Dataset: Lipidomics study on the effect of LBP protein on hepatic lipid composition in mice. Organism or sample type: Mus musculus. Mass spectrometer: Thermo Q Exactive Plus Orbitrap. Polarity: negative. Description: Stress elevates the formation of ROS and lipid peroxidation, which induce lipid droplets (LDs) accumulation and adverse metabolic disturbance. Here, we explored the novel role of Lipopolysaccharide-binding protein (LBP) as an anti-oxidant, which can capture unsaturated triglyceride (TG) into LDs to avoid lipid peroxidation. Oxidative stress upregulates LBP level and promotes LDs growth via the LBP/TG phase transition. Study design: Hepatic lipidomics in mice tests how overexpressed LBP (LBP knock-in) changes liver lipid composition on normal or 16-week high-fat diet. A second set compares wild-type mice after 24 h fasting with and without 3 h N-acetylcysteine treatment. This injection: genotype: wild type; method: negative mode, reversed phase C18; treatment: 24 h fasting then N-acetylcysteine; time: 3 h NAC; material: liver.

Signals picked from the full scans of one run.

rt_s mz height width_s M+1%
264 279.163 6.1e4 19 -
264 421.226 6.0e4 29 -
266 394.891 6.3e5 11 -
266 843.490 5.2e5 5 48
266 841.489 4.0e5 8 77
266 840.491 3.7e5 7 -
266 455.318 3.5e5 23 24
266 837.491 3.1e5 5 33
266 320.886 2.9e5 9 -
266 326.903 2.6e5 7 -
266 456.862 1.9e5 5 -
266 388.875 1.8e5 12 -
266 765.439 1.3e5 11 -
266 524.849 1.2e5 22 -
266 1081.906 1.2e5 11 93
266 826.488 1.1e5 11 -
266 429.179 1.0e5 14 -
266 492.194 7.5e4 8 -
266 257.176 6.5e4 61 -
266 265.156 6.1e4 5 -
266 223.097 5.9e4 281 -
266 327.217 5.8e4 30 -
267 459.129 2.5e5 12 -
267 782.525 1.3e5 11 -
267 426.207 1.1e5 14 41
267 509.330 1.1e5 10 -
267 449.161 1.1e5 16 -
267 523.252 9.9e4 12 -
267 398.171 8.2e4 19 -
267 810.492 8.2e4 18 -
267 745.368 7.6e4 10 -
267 476.341 7.3e4 8 -
267 379.922 6.5e4 31 -
267 533.181 6.5e4 14 -
267 813.471 6.0e4 12 -
267 745.126 5.8e4 14 -
268 393.278 3.6e5 9 29
268 1528.108 9.3e4 12 -
268 587.374 8.8e4 16 -
268 461.131 7.9e4 15 -
268 382.333 7.8e4 10 -
268 529.183 6.7e4 12 -
270 814.527 1.2e5 14 59
270 455.232 1.1e5 12 -
270 546.354 8.6e4 30 -
270 532.181 8.3e4 12 -
270 512.244 6.7e4 18 -
270 301.227 6.7e4 7 -
271 535.181 1.2e5 12 -
271 733.338 8.3e4 12 -
271 473.221 6.3e4 10 -
272 808.574 4.5e5 10 46
272 807.578 1.1e5 10 -
274 931.594 5.9e4 12 75
275 802.561 3.2e5 5 44
275 804.575 2.2e5 10 -
275 826.561 1.8e5 5 -
275 830.593 1.6e5 5 48
275 603.407 8.5e4 11 -
275 593.377 7.5e4 11 36
278 717.383 6.1e4 8 67
279 508.357 2.0e5 18 30
279 374.270 6.7e4 12 -
281 509.330 2.2e5 10 36
281 688.438 1.3e5 13 50
282 407.189 8.8e5 13 28
282 452.187 3.1e5 13 30
282 410.177 1.9e5 19 29
282 582.415 1.4e5 15 33
282 672.444 8.0e4 8 48
282 620.414 6.3e4 10 54
283 370.278 3.0e5 17 27
283 436.192 9.2e4 10 32
285 802.561 6.6e5 6 50
285 804.575 4.0e5 6 -
285 850.561 3.6e5 6 52
285 826.561 3.4e5 6 52
285 830.593 3.3e5 6 -
285 766.540 2.2e5 6 -
285 341.270 1.8e5 13 17
285 790.540 1.1e5 10 -
285 692.620 1.0e5 9 -
285 307.264 1.0e5 13 22
285 367.906 8.1e4 10 -
285 514.284 6.4e4 9 -
286 863.487 6.4e4 13 64
288 400.157 1.8e5 30 -
288 356.164 1.0e5 31 -
289 382.333 2.2e5 11 23
289 872.494 6.2e4 13 50
290 492.346 3.5e5 14 -
290 804.508 2.1e5 11 46
290 435.348 1.2e5 11 30
290 424.156 6.6e4 64 28
293 762.536 3.0e5 13 53
293 423.327 1.9e5 11 36
295 493.335 5.4e5 13 35
298 384.161 8.2e4 27 -
299 430.333 7.6e5 11 28
300 655.423 2.1e5 11 43
